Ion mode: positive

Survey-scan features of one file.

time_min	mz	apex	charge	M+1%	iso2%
8.02	293.225	2.0e0	-	-	-
8.02	112.960	1.8e1	-	-	-
8.02	102.019	8.1e0	-	-	-
8.02	124.957	6.1e0	-	-	-
8.02	171.149	4.1e0	-	-	-
8.02	129.951	4.1e0	-	-	-
8.03	110.019	3.1e1	-	-	-
8.05	117.934	8.1e0	-	-	-
8.06	146.994	3.0e0	-	-	-
8.06	102.127	2.0e0	-	-	-
8.07	115.965	2.3e1	-	-	-
8.07	145.935	1.5e1	-	-	-
8.07	113.018	6.1e0	-	-	-
8.07	127.961	4.1e0	-	-	-
8.08	112.514	6.0e0	-	-	-
8.09	154.991	1.7e1	-	-	-
8.09	110.523	4.1e0	-	-	-
8.09	410.814	3.0e0	-	-	-
8.10	293.854	2.0e0	-	-	-
8.12	159.964	1.4e1	-	-	-
8.12	111.519	1.2e1	-	-	-
8.12	236.945	8.1e0	-	-	-
8.13	171.996	1.9e1	-	-	-
8.13	100.508	1.9e1	-	-	-
8.13	113.015	1.1e1	-	-	-
8.13	112.520	9.1e0	-	-	-
8.14	303.901	7.1e0	-	-	-
8.14	116.984	3.1e0	-	-	-
8.16	208.938	3.0e0	-	-	-
8.17	147.970	4.1e0	-	-	-
8.18	258.888	1.2e1	-	-	-
8.19	146.975	3.0e0	-	-	-
8.19	114.971	1.1e1	-	-	-
8.19	195.144	3.0e0	-	-	-
8.20	149.952	1.0e1	-	-	-
8.21	116.973	6.1e0	-	-	-
8.22	117.964	9.1e0	-	-	-
8.23	145.931	1.6e1	-	-	-
8.24	228.198	2.6e1	-	-	-
8.24	127.974	6.1e0	-	-	-
8.26	111.523	2.2e1	-	-	-
8.26	157.998	1.4e1	-	-	-
8.26	406.783	2.0e0	-	-	-
8.27	115.966	1.7e1	-	-	-
8.27	143.961	1.3e1	-	-	-
8.27	100.013	8.1e0	-	-	-
8.27	201.010	6.1e0	-	-	-
8.29	171.996	1.3e1	-	-	-
8.29	129.952	4.1e0	-	-	-
8.30	126.971	6.1e0	-	-	-
8.30	102.091	5.1e0	-	-	-
8.30	139.017	3.0e0	-	-	-
8.30	130.007	1.1e1	-	-	-
8.31	112.517	6.1e0	-	-	-
8.32	169.980	1.7e1	-	-	-
8.32	171.999	1.6e1	-	-	-
8.32	182.187	2.0e0	-	-	-
8.34	165.980	4.1e0	-	-	-
8.35	145.926	9.1e0	-	-	-
8.36	169.983	2.0e1	-	-	-
8.37	176.973	4.1e0	-	-	-
8.38	100.509	2.0e1	-	-	-
8.38	158.003	1.9e1	-	-	-
8.38	156.970	1.3e1	-	-	-
8.38	111.518	1.1e1	-	-	-
8.39	163.991	4.1e0	-	-	-
8.40	114.977	1.6e1	-	-	-
8.40	102.016	1.0e1	-	-	-
8.41	139.987	1.9e1	-	-	-
8.41	126.966	1.2e1	-	-	-
8.41	125.987	6.1e0	-	-	-
8.42	102.129	3.0e0	-	-	-
8.43	111.987	2.2e1	-	-	-
8.43	124.963	4.1e0	-	-	-
8.44	113.015	7.1e0	-	-	-
8.44	129.951	5.1e0	-	-	-
8.45	102.515	3.0e0	-	-	-
8.46	112.968	1.5e1	-	-	-
8.47	112.524	8.1e0	-	-	-
8.49	158.008	1.9e1	-	-	-
8.49	143.961	1.4e1	-	-	-
8.49	176.973	5.1e0	-	-	-
8.50	265.102	5.1e0	-	-	-
8.50	153.009	3.0e0	-	-	-
8.51	111.521	1.7e1	-	-	-
8.52	137.986	6.1e0	-	-	-
8.52	117.932	5.1e0	-	-	-
8.52	223.988	5.1e0	-	-	-
8.52	159.028	2.3e0	-	-	-
8.54	124.959	2.0e0	-	-	-
8.55	169.984	1.8e1	-	-	-
8.56	111.524	1.5e1	-	-	-
8.56	145.930	1.4e1	-	-	-
8.56	185.989	6.1e0	-	-	-
8.56	418.241	3.0e0	-	-	-
8.57	176.968	4.1e0	-	-	-
8.57	102.030	1.1e1	-	-	-
8.59	157.998	1.5e1	-	-	-
8.61	258.888	7.1e0	-	-	-
8.63	111.983	2.6e1	-	-	-
8.63	111.989	1.8e1	-	-	-
8.63	113.019	1.2e1	-	-	-
8.63	100.016	6.1e0	-	-	-
8.64	130.009	1.0e1	-	-	-
8.64	274.854	3.0e0	-	-	-
8.64	101.039	2.0e0	-	-	-
8.66	187.973	5.1e0	-	-	-
8.66	149.024	5.1e0	-	-	-
8.67	258.897	1.2e1	-	-	-
8.68	137.969	5.1e0	-	-	-
8.68	138.003	3.0e0	-	-	-
8.68	184.982	1.5e1	-	-	-
8.68	140.993	7.1e0	-	-	-
8.69	100.511	2.1e1	-	-	-
8.70	171.994	1.8e1	-	-	-
8.70	126.961	8.2e0	-	-	-
8.70	140.955	6.1e0	-	-	-
8.71	169.980	1.7e1	-	-	-
8.74	241.885	1.6e1	-	-	-
8.74	143.959	1.6e1	-	-	-
8.74	117.928	5.1e0	-	-	-
8.74	125.969	4.1e0	-	-	-
8.75	154.994	2.1e1	-	-	-
8.76	100.508	1.9e1	-	-	-
8.76	112.519	8.3e0	-	-	-
8.76	142.993	7.1e0	-	-	-
8.78	110.019	3.4e1	-	-	-
8.78	303.885	7.1e0	-	-	-
8.78	102.125	5.1e0	-	-	-
8.79	115.968	2.0e1	-	-	-
8.79	101.014	4.1e0	-	-	-
8.79	101.075	4.1e0	-	-	-
8.79	453.784	2.0e0	-	-	-
8.80	114.973	1.2e1	-	-	-
8.80	125.974	6.1e0	-	-	-
8.80	149.950	5.2e0	-	-	-
8.81	158.003	1.5e1	-	-	-
8.81	145.929	1.1e1	-	-	-
8.82	200.997	6.1e0	-	-	-
8.83	101.071	7.1e0	-	-	-
8.84	144.991	5.1e0	-	-	-
8.84	101.014	4.1e0	-	-	-
8.84	453.784	2.0e0	-	-	-
8.85	182.987	9.1e0	-	-	-
8.85	142.981	7.8e0	-	-	-
8.85	176.965	4.1e0	-	-	-
8.85	204.977	4.1e0	-	-	-
8.85	127.961	7.1e0	-	-	-
8.85	110.519	5.1e0	-	-	-
8.87	113.017	8.1e0	-	-	-
8.87	109.518	4.1e0	-	-	-
8.89	165.982	5.4e0	-	-	-
8.91	154.989	1.9e1	-	-	-
8.91	112.956	1.4e1	-	-	-
8.92	102.010	6.1e0	-	-	-
8.93	111.982	2.2e1	-	-	-
8.93	155.976	4.1e0	-	-	-
8.94	130.014	1.1e1	-	-	-
8.95	125.966	5.1e0	-	-	-
8.96	100.507	1.8e1	-	-	-
8.96	117.935	4.1e0	-	-	-
8.96	102.033	3.0e0	-	-	-
8.96	115.965	2.2e1	-	-	-
8.97	117.964	4.1e0	-	-	-
8.98	102.126	6.1e0	-	-	-
8.99	169.985	1.8e1	-	-	-
8.99	129.062	3.0e0	-	-	-
9.00	113.021	1.0e1	-	-	-
9.00	112.523	9.1e0	-	-	-
9.00	165.989	6.1e0	-	-	-
9.00	125.962	6.1e0	-	-	-
9.00	127.040	4.1e0	-	-	-
9.01	121.066	3.2e1	-	-	-
9.01	111.523	2.0e1	-	-	-
9.01	281.103	1.6e1	-	-	-
9.01	145.934	1.5e1	-	-	-
9.01	235.002	3.0e0	-	-	-
9.01	129.959	3.0e0	-	-	-
9.01	486.104	2.4e1	-	-	-
9.01	143.958	1.5e1	-	-	-
9.01	222.042	4.1e0	-	-	-
9.02	100.012	4.1e0	-	-	-
9.03	156.984	1.4e1	-	-	-
9.03	795.358	8.6e0	-	-	-
9.03	826.252	5.1e0	-	-	-
9.04	154.995	1.9e1	-	-	-
9.04	149.026	7.1e0	-	-	-
9.05	420.227	6.1e0	-	-	-
9.05	247.021	6.1e0	-	-	-
9.05	102.132	4.1e0	-	-	-
9.06	102.038	6.1e0	-	-	-
9.06	400.217	4.1e0	-	-	-
9.06	178.992	2.0e0	-	-	-
9.06	467.248	9.3e0	-	-	-
9.07	419.231	3.4e1	-	-	-
9.07	158.004	2.0e1	-	-	-
9.07	102.090	7.1e0	-	-	-
9.08	466.226	2.5e1	-	-	-
9.08	169.983	1.3e1	-	-	-
9.08	475.269	1.1e1	-	-	-
9.09	111.519	1.6e1	-	-	-
9.09	159.970	1.4e1	-	-	-
9.09	434.250	8.1e0	-	-	-
9.09	100.012	4.1e0	-	-	-
9.09	275.897	4.1e0	-	-	-
9.10	791.400	6.1e0	-	-	-
9.10	146.983	5.1e0	-	-	-
9.10	222.058	4.1e0	-	-	-
9.10	390.180	3.0e0	-	-	-
9.11	112.962	1.0e1	-	-	-
9.11	487.109	1.0e1	-	-	-
9.11	489.100	8.2e0	-	-	-
9.12	111.983	1.7e1	-	-	-
9.12	145.932	1.4e1	-	-	-
9.12	388.412	4.1e0	-	-	-
9.12	139.993	1.7e1	-	-	-
9.12	369.169	8.1e0	-	-	-
9.13	460.291	2.0e0	-	-	-
9.14	111.522	1.6e1	-	-	-
9.15	169.975	1.4e1	-	-	-
9.15	165.983	8.1e0	-	-	-
9.16	267.125	2.4e1	-	-	-
9.16	125.978	7.1e0	-	-	-
9.16	156.991	7.0e0	-	-	-
9.16	101.017	3.0e0	-	-	-
9.16	112.084	2.0e0	-	-	-
9.17	149.027	9.1e0	-	-	-
9.17	155.968	5.1e0	-	-	-
9.18	156.965	1.0e1	-	-	-
9.18	260.890	3.0e0	-	-	-
9.19	113.013	7.1e0	-	-	-
9.19	129.057	6.1e0	-	-	-
9.19	125.961	5.1e0	-	-	-
9.20	111.518	1.2e1	-	-	-
9.20	247.019	4.1e0	-	-	-
9.20	110.524	4.1e0	-	-	-
9.21	474.252	3.5e1	-	-	-
9.21	100.510	2.3e1	-	-	-
9.21	102.133	5.1e0	-	-	-
9.21	127.965	4.1e0	-	-	-
9.21	446.235	3.0e0	-	-	-
9.22	114.970	1.3e1	-	-	-
9.22	140.992	6.1e0	-	-	-
9.22	137.990	4.9e0	-	-	-
9.23	100.014	7.1e0	-	-	-
9.23	138.983	4.1e0	-	-	-
9.23	101.505	3.5e0	-	-	-
9.23	119.052	2.0e0	-	-	-
9.24	139.987	1.9e1	-	-	-
9.25	154.995	2.0e1	-	-	-
9.25	125.986	5.1e0	-	-	-
9.25	102.015	5.1e0	-	-	-
9.25	116.973	3.0e0	-	-	-
9.26	474.260	2.5e1	-	-	-
9.26	112.961	1.2e1	-	-	-
9.26	323.031	4.1e0	-	-	-
9.26	101.961	2.0e0	-	-	-
9.27	433.242	3.2e1	-	-	-
9.27	410.172	1.1e1	-	-	-
9.28	102.124	4.1e0	-	-	-
9.28	111.520	1.5e1	-	-	-
9.28	475.232	7.1e0	-	-	-
9.29	114.020	4.1e0	-	-	-
9.30	282.919	6.2e0	-	-	-
9.32	114.971	1.2e1	-	-	-
9.34	111.983	2.3e1	-	-	-
9.34	100.011	6.1e0	-	-	-
9.34	129.957	4.1e0	-	-	-
9.35	169.983	1.3e1	-	-	-
9.36	208.951	6.1e0	-	-	-
9.36	253.921	2.6e0	-	-	-
9.38	140.959	4.1e0	-	-	-
9.38	102.008	4.1e0	-	-	-
9.40	154.987	1.9e1	-	-	-
9.40	262.868	3.0e0	-	-	-
9.45	143.957	1.7e1	-	-	-
9.45	130.013	1.0e1	-	-	-
9.45	147.968	8.1e0	-	-	-
9.45	100.508	2.0e1	-	-	-
9.45	102.092	5.2e0	-	-	-
9.46	184.989	1.6e1	-	-	-
9.47	158.002	1.4e1	-	-	-
9.47	165.988	7.1e0	-	-	-
9.47	223.996	3.0e0	-	-	-
9.49	110.518	5.1e0	-	-	-
9.49	199.990	5.1e0	-	-	-
9.50	182.986	2.1e1	-	-	-
9.50	112.522	1.1e1	-	-	-
9.50	159.965	1.2e1	-	-	-
9.52	154.995	1.8e1	-	-	-
9.52	243.885	6.1e0	-	-	-
9.53	111.521	2.7e1	-	-	-
9.53	108.967	3.0e0	-	-	-
9.53	102.141	2.0e0	-	-	-
9.54	117.933	8.1e0	-	-	-
9.54	293.217	5.1e0	-	-	-
9.54	195.994	3.0e0	-	-	-
9.54	116.976	3.0e0	-	-	-
9.56	111.986	2.2e1	-	-	-
9.56	169.981	2.0e1	-	-	-
9.56	101.072	9.2e0	-	-	-
9.59	116.972	2.0e0	-	-	-
9.61	114.015	2.0e0	-	-	-
9.61	114.970	1.5e1	-	-	-
9.62	165.984	1.0e1	-	-	-
9.64	113.017	1.0e1	-	-	-
9.64	124.972	3.0e0	-	-	-
9.65	111.520	2.1e1	-	-	-
9.66	184.988	1.5e1	-	-	-
9.66	364.137	2.0e0	-	-	-
9.67	358.817	2.0e0	-	-	-
9.67	115.969	2.1e1	-	-	-
9.68	112.962	1.2e1	-	-	-
9.69	241.886	2.2e1	-	-	-
9.69	143.032	4.1e0	-	-	-
9.70	387.194	4.1e0	-	-	-
9.70	126.976	3.0e0	-	-	-
9.70	364.137	2.0e0	-	-	-
9.71	182.981	1.6e1	-	-	-
9.71	303.887	1.3e1	-	-	-
9.72	110.021	2.8e1	-	-	-
9.72	171.994	9.1e0	-	-	-
9.72	101.516	5.1e0	-	-	-
9.72	275.885	4.1e0	-	-	-
9.72	149.029	3.0e0	-	-	-
9.72	112.519	1.2e1	-	-	-
9.72	114.973	8.8e0	-	-	-
9.72	160.976	5.1e0	-	-	-
9.72	101.012	4.1e0	-	-	-
9.73	102.031	7.8e0	-	-	-
9.73	242.890	4.1e0	-	-	-
9.73	102.127	3.0e0	-	-	-
9.74	147.969	9.1e0	-	-	-
9.74	149.029	3.0e0	-	-	-
9.75	370.843	5.1e0	-	-	-
9.78	139.989	1.8e1	-	-	-
9.78	176.976	6.1e0	-	-	-
9.78	115.967	2.0e1	-	-	-
9.78	114.969	1.1e1	-	-	-
9.78	138.989	6.5e0	-	-	-
9.78	131.968	5.1e0	-	-	-
9.80	101.073	9.0e0	-	-	-
9.80	116.971	4.1e0	-	-	-
9.81	111.981	2.0e1	-	-	-
9.82	140.996	8.1e0	-	-	-
9.82	103.959	2.0e0	-	-	-
9.83	156.962	1.0e1	-	-	-
9.83	100.012	9.1e0	-	-	-
9.83	102.505	5.1e0	-	-	-
9.83	129.139	3.0e0	-	-	-
9.83	113.014	1.3e1	-	-	-
9.83	102.130	6.1e0	-	-	-
9.83	391.289	3.0e0	-	-	-
9.83	114.014	2.0e0	-	-	-
9.84	103.959	2.0e0	-	-	-
9.85	163.992	4.1e0	-	-	-
9.86	109.519	2.0e0	-	-	-
9.87	109.025	4.1e0	-	-	-
9.88	112.956	1.0e1	-	-	-
9.88	130.010	9.1e0	-	-	-
9.88	142.966	6.1e0	-	-	-
9.89	158.003	1.4e1	-	-	-
9.89	110.018	3.3e1	-	-	-
9.91	111.981	1.5e1	-	-	-
9.92	182.985	2.1e1	-	-	-
9.93	241.882	1.5e1	-	-	-
9.94	117.963	7.1e0	-	-	-
9.94	461.289	5.1e0	-	-	-
9.94	127.964	4.1e0	-	-	-
9.94	137.993	4.8e0	-	-	-
9.96	112.964	1.2e1	-	-	-
9.97	102.012	4.1e0	-	-	-
9.98	131.972	3.0e0	-	-	-
9.99	102.030	7.1e0	-	-	-
9.99	161.969	2.0e0	-	-	-
10.00	100.509	2.9e1	-	-	-
10.00	115.967	2.1e1	-	-	-
10.00	130.008	9.1e0	-	-	-
10.00	201.015	4.1e0	-	-	-
10.00	167.982	3.0e0	-	-	-
10.00	169.981	1.9e1	-	-	-
10.01	142.962	5.5e0	-	-	-
10.01	100.965	3.0e0	-	-	-
10.02	111.522	2.1e1	-	-	-
10.02	145.930	1.0e1	-	-	-
10.03	171.996	1.3e1	-	-	-
10.03	110.519	6.1e0	-	-	-
10.04	111.984	1.8e1	-	-	-
10.04	113.019	1.1e1	-	-	-
10.04	156.968	1.1e1	-	-	-
10.04	159.966	1.0e1	-	-	-
10.04	114.018	2.0e0	-	-	-
10.05	140.996	8.1e0	-	-	-
10.05	102.009	5.9e0	-	-	-
10.08	100.013	9.1e0	-	-	-
10.08	350.265	3.0e0	-	-	-
10.10	145.927	8.1e0	-	-	-
10.11	143.967	2.1e1	-	-	-
10.11	140.997	9.6e0	-	-	-
10.11	102.015	5.1e0	-	-	-
